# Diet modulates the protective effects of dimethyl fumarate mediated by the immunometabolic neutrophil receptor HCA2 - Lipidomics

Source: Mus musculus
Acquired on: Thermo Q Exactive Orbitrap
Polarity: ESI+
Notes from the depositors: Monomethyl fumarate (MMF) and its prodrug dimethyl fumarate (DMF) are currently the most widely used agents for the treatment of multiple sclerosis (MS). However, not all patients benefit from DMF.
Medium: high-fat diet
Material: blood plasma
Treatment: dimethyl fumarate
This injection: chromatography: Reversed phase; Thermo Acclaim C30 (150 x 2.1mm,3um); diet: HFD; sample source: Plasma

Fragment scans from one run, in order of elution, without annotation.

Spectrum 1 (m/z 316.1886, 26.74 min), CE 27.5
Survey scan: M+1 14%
316.1891	999
130.8406	33
111.0590	32
91.9498	42

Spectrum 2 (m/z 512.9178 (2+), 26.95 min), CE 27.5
710.6732	679
571.6853	637
407.8850	635
394.2581	560
344.3176	573
340.1490	657
240.9698	561
205.4442	499
172.9816	510
122.8750	494
119.7007	498
91.9528	999
74.0889	455

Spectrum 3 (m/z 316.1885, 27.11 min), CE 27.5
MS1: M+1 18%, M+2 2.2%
316.1891	999
277.7679	32
260.1271	39
259.1227	36
256.2650	46
244.1433	35
202.8923	29
199.0918	30
179.0643	35
108.9402	28
91.9526	65
90.0844	32

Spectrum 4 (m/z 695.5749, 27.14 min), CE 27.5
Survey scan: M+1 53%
695.5771	396
374.1701	290
362.3394	307
327.2303	557
217.7617	245
204.0474	268
136.8619	232
126.0247	233
117.1083	232
91.9519	999

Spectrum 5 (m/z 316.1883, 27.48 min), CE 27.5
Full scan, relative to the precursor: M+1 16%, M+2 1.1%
316.1893	999
260.1259	60
256.2625	38
244.1452	32
234.8261	32
129.9651	27
91.9509	46
86.9323	29

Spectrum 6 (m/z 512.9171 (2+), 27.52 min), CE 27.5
952.7332	978
467.0201	902
317.5426	846
238.7040	999
229.0140	995
223.4263	811
203.3733	911
146.1480	920
91.9527	934
77.2866	707
76.5945	725

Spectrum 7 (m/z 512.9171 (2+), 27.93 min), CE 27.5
758.2448	623
383.9622	664
276.4412	556
276.1240	535
275.5731	591
240.9695	911
162.0733	648
158.7041	514
131.3275	578
111.0312	594
93.1540	549
91.9538	999
91.9490	830
82.9582	675
76.0990	481

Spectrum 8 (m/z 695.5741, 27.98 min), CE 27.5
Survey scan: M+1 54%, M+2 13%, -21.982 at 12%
529.2081	366
471.3330	305
440.7872	367
346.3950	326
338.3158	406
156.9895	357
91.9533	999
91.9480	521

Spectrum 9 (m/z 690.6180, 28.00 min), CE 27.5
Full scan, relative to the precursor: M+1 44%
216.9226	331
189.9808	330
108.1462	319
91.9528	999
85.0426	324
82.0731	356
50.0464	350

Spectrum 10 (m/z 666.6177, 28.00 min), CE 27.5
606.6231	487
539.0168	338
452.2187	346
138.0742	305
91.9509	999

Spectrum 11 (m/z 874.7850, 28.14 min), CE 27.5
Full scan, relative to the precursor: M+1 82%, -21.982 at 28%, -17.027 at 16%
860.8287	610
779.0065	482
764.9662	460
703.2982	456
616.9465	465
605.9113	520
513.1794	496
471.4958	493
247.2079	456
181.0344	425
91.9545	698
91.9485	999
70.0920	394

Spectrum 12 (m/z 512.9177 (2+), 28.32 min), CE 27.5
1021.0266	504
624.0180	517
420.9467	496
240.9673	597
150.7663	453
129.3997	515
120.7638	490
91.9529	999
91.9480	535
77.5808	387
73.0269	490
72.9740	377

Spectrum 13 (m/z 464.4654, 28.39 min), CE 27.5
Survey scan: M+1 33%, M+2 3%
464.4663	999
267.8307	94
233.1789	66
232.1717	74
125.1223	65
91.9509	203
85.9692	64
72.9173	61
64.0289	56

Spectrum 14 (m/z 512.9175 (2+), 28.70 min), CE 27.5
836.6297	478
385.7069	433
172.9805	418
167.5706	388
134.1860	326
91.9529	999
91.9476	373

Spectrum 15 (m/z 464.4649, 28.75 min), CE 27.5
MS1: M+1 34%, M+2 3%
464.4657	999
329.3933	65
91.9525	141
73.9048	51

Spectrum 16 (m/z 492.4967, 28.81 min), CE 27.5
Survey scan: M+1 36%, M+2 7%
492.4987	999
319.9979	98
221.7457	103
99.9349	85
91.9526	219

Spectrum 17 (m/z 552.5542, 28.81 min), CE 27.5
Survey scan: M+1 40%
492.4972	999
380.4078	28
278.1109	27
150.9059	28
100.9749	25
100.0850	24
91.9517	64

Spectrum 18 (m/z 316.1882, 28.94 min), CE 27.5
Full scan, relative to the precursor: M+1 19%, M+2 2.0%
316.1889	999
260.1270	50
256.2640	32
91.9499	34
69.0300	25

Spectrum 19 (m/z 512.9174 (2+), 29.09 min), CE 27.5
967.4058	457
872.5704	454
415.5341	367
286.7737	411
186.3634	460
185.5759	380
171.0187	368
148.5049	376
140.7425	343
91.9527	999
81.0914	325

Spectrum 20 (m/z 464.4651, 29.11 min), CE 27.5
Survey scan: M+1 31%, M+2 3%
464.4651	999
356.3826	72
276.3126	71
159.9209	71
91.9545	78
91.9494	145
74.0792	64

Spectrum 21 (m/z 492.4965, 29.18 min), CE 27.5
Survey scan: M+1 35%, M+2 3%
492.4975	999
194.9711	92
178.8829	90
175.9953	89
141.9506	88
91.9518	222
64.0915	86

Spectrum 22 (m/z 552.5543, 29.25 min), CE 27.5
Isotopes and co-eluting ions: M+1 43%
507.7567	36
492.4979	999
265.8437	27
248.8794	32
243.1866	35
182.2095	33
173.9662	29
91.9535	49
91.9483	38
71.0248	25
68.9138	24

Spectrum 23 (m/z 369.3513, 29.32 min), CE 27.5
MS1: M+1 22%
369.3519	999
357.3943	243
355.9061	289
230.8976	232
181.1049	212
161.1332	306
160.9116	189
147.1172	321
135.9215	199
91.9485	443

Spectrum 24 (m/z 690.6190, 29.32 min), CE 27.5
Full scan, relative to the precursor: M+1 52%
589.7047	473
450.4105	423
167.0616	347
161.8043	375
160.8360	391
91.9546	841
91.9492	999
77.8783	368

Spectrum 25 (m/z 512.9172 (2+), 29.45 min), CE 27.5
805.7403	469
543.0894	409
427.9366	431
425.0663	495
393.2653	412
343.4626	415
322.3787	345
240.2669	388
238.4545	434
226.9532	470
221.0971	370
206.6635	404
193.7192	393
132.8830	403
91.9502	999
85.9064	309

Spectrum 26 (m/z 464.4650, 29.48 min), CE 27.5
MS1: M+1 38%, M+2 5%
464.4658	999
383.6531	65
365.4134	62
323.7136	63
280.3416	57
91.9527	119

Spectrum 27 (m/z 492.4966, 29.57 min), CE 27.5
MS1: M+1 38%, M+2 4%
492.4971	999
183.0404	76
91.9523	199
53.0282	58

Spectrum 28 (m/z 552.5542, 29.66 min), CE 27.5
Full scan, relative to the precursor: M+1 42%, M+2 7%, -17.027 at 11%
515.6712	36
492.4969	999
343.2629	28
309.9984	24
91.9528	76
88.9770	27
57.0164	19

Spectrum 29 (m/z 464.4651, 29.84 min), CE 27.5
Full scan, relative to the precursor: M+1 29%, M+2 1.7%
464.4662	999
456.7146	61
278.4980	58
91.9492	112
85.5059	52
77.2954	53
61.1021	45
51.6067	62

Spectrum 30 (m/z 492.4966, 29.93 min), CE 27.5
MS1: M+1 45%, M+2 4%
492.4973	999
259.0576	80
121.8648	69
116.9221	68
114.1029	78
91.9524	234
68.9474	67

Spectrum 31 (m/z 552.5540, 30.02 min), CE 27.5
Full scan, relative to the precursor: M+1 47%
492.4976	999
270.1129	31
138.1603	34
104.8629	26
91.9496	47

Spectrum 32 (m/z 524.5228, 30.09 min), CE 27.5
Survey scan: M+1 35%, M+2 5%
464.4664	999
405.8362	50
277.2288	21
266.7373	25
235.0405	22
199.8645	24
91.9534	47
91.9481	29
85.8802	22
50.0087	17

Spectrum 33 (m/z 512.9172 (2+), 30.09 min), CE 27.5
841.3694	516
691.5056	410
627.1656	611
605.4707	519
528.9322	527
243.9241	459
158.2615	379
140.8123	379
120.9570	395
91.9518	999

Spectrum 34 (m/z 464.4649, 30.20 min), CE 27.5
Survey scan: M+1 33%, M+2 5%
464.4662	999
429.7509	72
70.9294	52
68.0701	53

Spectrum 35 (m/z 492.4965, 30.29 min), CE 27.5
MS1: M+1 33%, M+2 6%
492.4976	999
290.8456	70
211.1520	78
169.9619	78
150.0321	64
127.0361	73
91.9520	179

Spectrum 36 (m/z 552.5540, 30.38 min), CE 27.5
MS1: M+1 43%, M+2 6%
510.6773	26
492.4977	999
459.2255	28
91.9514	33

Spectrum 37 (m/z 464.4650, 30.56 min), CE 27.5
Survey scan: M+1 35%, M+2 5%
464.4664	999
261.0741	48
91.9499	118
68.9289	54
58.9601	43

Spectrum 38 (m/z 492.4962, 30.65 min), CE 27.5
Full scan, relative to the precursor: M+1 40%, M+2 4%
492.4983	999
346.7222	77
257.9521	68
221.2617	78
212.0337	60
207.1833	68
167.0272	67
91.9539	135
91.9481	118

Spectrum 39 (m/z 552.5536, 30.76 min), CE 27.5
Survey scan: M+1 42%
492.4971	999
434.0513	27
427.1669	22
131.8334	20
91.9531	59
67.0549	18

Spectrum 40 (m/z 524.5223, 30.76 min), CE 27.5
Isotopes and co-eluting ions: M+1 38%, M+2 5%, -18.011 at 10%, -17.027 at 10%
524.5203	24
479.1050	21
464.4660	999
405.8388	40
346.8214	28
192.2228	23
91.9508	40
55.0773	15
